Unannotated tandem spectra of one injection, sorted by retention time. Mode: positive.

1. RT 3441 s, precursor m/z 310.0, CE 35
201.9, 3%
203.9, 8%
243.9, 16%
245.9, 30%
247.0, 5%
267.8, 37%
281.9, 94%
291.5, 3%
292.1, 13%
309.9, 100%

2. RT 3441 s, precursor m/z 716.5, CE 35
575.4, 100%

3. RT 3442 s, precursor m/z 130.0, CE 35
83.8, 26%
101.9, 1%
129.9, 100%

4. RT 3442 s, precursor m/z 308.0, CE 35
174.9, 2%
202.0, 11%
207.8, 3%
208.9, 3%
243.9, 42%
245.0, 8%
265.8, 37%
279.9, 80%
281.0, 2%
290.0, 8%
307.9, 100%

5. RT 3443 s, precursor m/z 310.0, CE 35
114.0, 2%
202.0, 4%
203.9, 7%
207.9, 3%
209.0, 3%
244.0, 14%
245.9, 31%
246.9, 4%
267.9, 40%
281.9, 77%
292.0, 19%
309.9, 100%

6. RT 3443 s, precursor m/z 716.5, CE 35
575.4, 100%

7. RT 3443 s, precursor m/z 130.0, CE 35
83.8, 26%
101.9, 1%
112.0, 1%
129.8, 100%

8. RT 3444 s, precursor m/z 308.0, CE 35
174.8, 3%
201.8, 11%
207.9, 2%
208.9, 4%
243.9, 42%
245.0, 6%
265.9, 35%
266.9, 2%
279.9, 77%
281.0, 2%
290.0, 5%
291.1, 3%
308.0, 100%

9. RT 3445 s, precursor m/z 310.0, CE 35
201.9, 4%
203.9, 6%
208.0, 3%
209.0, 2%
243.9, 15%
245.2, 3%
245.9, 34%
246.9, 4%
267.8, 37%
274.2, 2%
281.9, 83%
292.0, 17%
310.0, 100%

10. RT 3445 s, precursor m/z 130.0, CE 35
83.8, 26%
102.0, 1%
112.0, 1%
129.8, 100%

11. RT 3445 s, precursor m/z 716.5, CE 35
575.4, 100%

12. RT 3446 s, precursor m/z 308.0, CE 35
174.9, 2%
201.9, 12%
207.9, 2%
209.0, 3%
243.9, 40%
245.0, 7%
265.8, 31%
266.8, 2%
279.9, 71%
280.9, 2%
290.0, 9%
307.9, 100%

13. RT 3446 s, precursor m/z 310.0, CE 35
113.9, 2%
177.0, 2%
201.9, 3%
203.9, 8%
209.0, 3%
243.9, 13%
245.9, 30%
247.0, 6%
267.9, 40%
269.0, 2%
274.0, 2%
281.9, 84%
292.1, 17%
309.9, 100%

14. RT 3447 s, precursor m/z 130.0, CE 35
83.8, 27%
129.8, 100%

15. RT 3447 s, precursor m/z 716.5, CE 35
575.4, 100%

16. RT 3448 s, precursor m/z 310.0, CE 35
114.0, 2%
202.0, 4%
203.8, 11%
208.0, 2%
209.0, 2%
244.0, 14%
245.2, 4%
246.0, 33%
246.9, 5%
267.8, 42%
269.0, 2%
281.9, 87%
291.9, 21%
309.9, 100%

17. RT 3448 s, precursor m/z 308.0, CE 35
174.9, 3%
179.9, 2%
201.9, 13%
208.0, 3%
209.0, 4%
243.9, 43%
245.0, 6%
265.9, 35%
279.9, 83%
290.1, 7%
308.0, 100%

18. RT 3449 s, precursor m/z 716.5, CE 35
575.4, 100%

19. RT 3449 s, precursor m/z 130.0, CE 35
83.8, 26%
102.0, 1%
112.0, 1%
129.8, 100%

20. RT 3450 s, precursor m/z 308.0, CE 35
201.9, 13%
208.0, 3%
209.0, 3%
243.9, 43%
244.9, 5%
265.9, 35%
279.9, 80%
289.9, 8%
290.8, 2%
307.9, 100%

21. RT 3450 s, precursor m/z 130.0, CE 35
83.8, 28%
102.0, 1%
129.9, 100%

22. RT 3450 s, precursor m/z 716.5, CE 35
575.3, 100%

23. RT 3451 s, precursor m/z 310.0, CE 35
201.9, 3%
203.9, 7%
208.0, 2%
209.0, 3%
243.9, 14%
245.0, 3%
246.0, 28%
246.9, 3%
267.9, 37%
281.9, 81%
292.1, 17%
309.9, 100%

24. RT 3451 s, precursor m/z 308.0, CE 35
174.8, 3%
201.8, 10%
207.9, 3%
208.9, 3%
243.9, 41%
244.9, 6%
265.8, 35%
280.0, 76%
281.0, 3%
290.1, 7%
307.9, 100%

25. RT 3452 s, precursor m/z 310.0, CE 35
201.9, 4%
203.9, 8%
208.0, 2%
208.9, 2%
243.9, 15%
244.9, 2%
246.0, 30%
247.0, 4%
267.9, 37%
281.9, 88%
292.0, 15%
309.9, 100%

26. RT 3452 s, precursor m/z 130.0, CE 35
83.8, 27%
102.0, 1%
109.8, 1%
111.9, 1%
129.9, 100%

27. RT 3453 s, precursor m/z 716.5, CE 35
575.3, 100%

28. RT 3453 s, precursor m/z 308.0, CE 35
174.9, 3%
201.9, 14%
208.0, 3%
209.0, 4%
243.9, 43%
245.0, 7%
265.9, 34%
279.9, 86%
281.0, 2%
290.1, 6%
291.0, 2%
307.9, 100%

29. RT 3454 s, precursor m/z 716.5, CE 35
575.4, 100%

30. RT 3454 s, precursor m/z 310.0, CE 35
113.9, 2%
202.0, 4%
203.9, 9%
208.1, 2%
244.0, 15%
245.0, 2%
245.9, 30%
247.1, 3%
267.9, 35%
281.9, 80%
292.0, 15%
309.9, 100%

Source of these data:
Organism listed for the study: Solanum lycopersicum
Mass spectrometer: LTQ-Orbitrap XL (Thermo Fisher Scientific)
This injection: isolate: KTP001; tissue: fruit; dev stage: stage 4 fruit; organism: Solanum lycopersicum
Dataset: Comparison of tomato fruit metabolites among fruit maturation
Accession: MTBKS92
